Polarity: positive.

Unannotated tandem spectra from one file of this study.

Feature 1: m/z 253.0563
{89.060, 43.1}
{103.040, 54.8}
{165.118, 76.3}
{185.904, 100.0}
{235.180, 65.7}

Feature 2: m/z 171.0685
{73.028, 15.6}
{89.071, 58.4}
{171.068, 100.0}

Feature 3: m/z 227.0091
{57.070, 81.2}
{71.049, 34.8}
{82.065, 42.4}
{96.081, 80.2}
{125.108, 41.6}
{149.097, 47.1}
{152.107, 100.0}
{184.079, 66.7}
{199.110, 47.9}
{210.058, 37.8}
{210.187, 28.8}

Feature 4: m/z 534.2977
{86.096, 10.2}
{104.107, 100.0}

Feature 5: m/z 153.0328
{68.017, 9.9}
{70.958, 4.9}
{88.069, 16.3}
{89.074, 48.9}
{90.079, 49.7}
{96.889, 4.1}
{107.083, 9.1}
{121.010, 23.9}
{121.039, 5.4}
{134.076, 4.9}
{135.078, 3.2}
{136.085, 100.0}
{153.035, 8.3}

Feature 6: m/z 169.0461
{66.019, 7.3}
{68.982, 17.6}
{82.014, 32.0}
{83.069, 2.5}
{84.029, 63.5}
{100.024, 100.0}
{109.076, 4.7}
{110.009, 7.7}
{128.019, 20.4}
{133.100, 2.9}
{146.029, 2.6}

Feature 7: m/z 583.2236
{94.066, 5.2}
{146.019, 4.0}
{151.940, 4.6}
{191.040, 15.6}
{213.021, 3.9}
{252.967, 9.3}
{313.014, 11.9}
{347.083, 4.5}
{349.183, 22.1}
{350.989, 4.3}
{351.975, 14.2}
{352.971, 7.0}
{363.099, 5.5}
{369.004, 4.7}
{405.973, 5.1}
{407.190, 100.0}
{437.161, 6.3}
{480.032, 8.1}
{485.074, 6.6}
{507.255, 9.4}
{512.113, 3.5}
{525.213, 4.5}

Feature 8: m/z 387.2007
{57.069, 59.4}
{73.029, 71.1}
{83.089, 78.7}
{105.071, 65.0}
{123.041, 100.0}
{183.064, 84.6}
{197.081, 23.4}
{239.107, 21.4}
{271.152, 51.8}
{275.116, 35.7}

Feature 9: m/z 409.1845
{57.033, 36.0}
{89.060, 53.3}
{194.096, 86.8}
{210.111, 71.0}
{277.141, 42.4}
{292.152, 54.1}
{389.156, 100.0}
{409.185, 45.6}

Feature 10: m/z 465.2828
{59.060, 64.4}
{83.049, 100.0}

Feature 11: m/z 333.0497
{149.133, 3.3}
{152.987, 4.5}
{171.004, 2.8}
{182.000, 3.4}
{196.992, 100.0}
{197.999, 2.7}
{215.002, 13.8}
{244.133, 2.9}
{272.000, 3.4}
{289.042, 2.6}
{313.081, 3.2}

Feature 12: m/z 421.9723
{62.982, 11.4}
{103.039, 12.1}
{177.128, 4.9}
{199.998, 45.0}
{218.009, 100.0}
{285.996, 15.8}
{286.025, 6.8}
{287.169, 17.2}
